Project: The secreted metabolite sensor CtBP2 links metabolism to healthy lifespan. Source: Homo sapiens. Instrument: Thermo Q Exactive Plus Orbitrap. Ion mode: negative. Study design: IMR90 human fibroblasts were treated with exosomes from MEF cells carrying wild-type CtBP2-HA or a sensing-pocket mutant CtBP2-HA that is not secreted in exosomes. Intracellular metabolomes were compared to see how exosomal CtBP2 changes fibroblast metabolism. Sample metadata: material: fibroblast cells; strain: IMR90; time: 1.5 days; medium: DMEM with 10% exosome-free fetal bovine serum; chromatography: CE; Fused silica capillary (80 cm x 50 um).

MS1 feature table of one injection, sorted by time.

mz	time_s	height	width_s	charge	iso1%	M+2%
759.486	603	8.8e4	5	1	17	-
857.965	603	7.9e4	6	1	16	-
427.019	603	5.2e4	6	-	-	-
683.018	603	1.3e4	9	-	-	-
868.454	603	1.2e4	6	-	-	-
126.499	603	1.2e4	6	-	-	-
917.441	603	7.2e3	7	-	-	-
328.037	603	6.7e3	5	-	-	-
252.992	603	2.8e5	6	2	27	-
808.975	603	1.0e5	6	2	51	-
1013.486	603	9.4e4	4	2	135	-
158.924	603	5.2e4	5	-	-	-
516.972	603	2.9e4	6	-	-	-
112.556	603	1.6e4	5	-	-	-
524.961	603	1.4e4	7	-	-	-
134.047	603	1.2e4	7	-	-	-
106.507	603	1.2e4	6	-	-	-
158.921	603	8.7e3	5	-	-	-
489.993	603	7.5e3	8	-	-	-
112.555	603	4.9e3	6	-	-	-
759.987	604	3.4e4	4	-	-	-
300.484	604	1.3e4	7	-	-	-
587.978	604	1.3e4	4	-	-	-
71.911	604	7.6e3	5	-	-	-
563.001	604	6.5e3	5	-	-	-
857.463	604	2.1e5	6	1	17	-
682.014	604	8.3e4	8	-	-	-
252.989	604	4.4e4	5	1	27	-
80.963	604	1.7e4	5	-	-	-
770.474	604	1.4e4	5	-	-	-
95.276	604	9.7e3	5	-	-	-
71.912	604	8.2e3	5	-	-	-
86.714	604	5.1e3	8	-	-	-
906.452	605	7.9e4	7	-	-	-
605.969	605	5.0e4	9	-	-	-
906.953	605	3.2e4	7	-	-	-
263.475	605	1.6e4	7	-	-	-
517.474	605	1.1e4	7	-	-	-
166.066	605	7.9e3	12	-	-	-
543.944	605	7.8e3	7	-	-	-
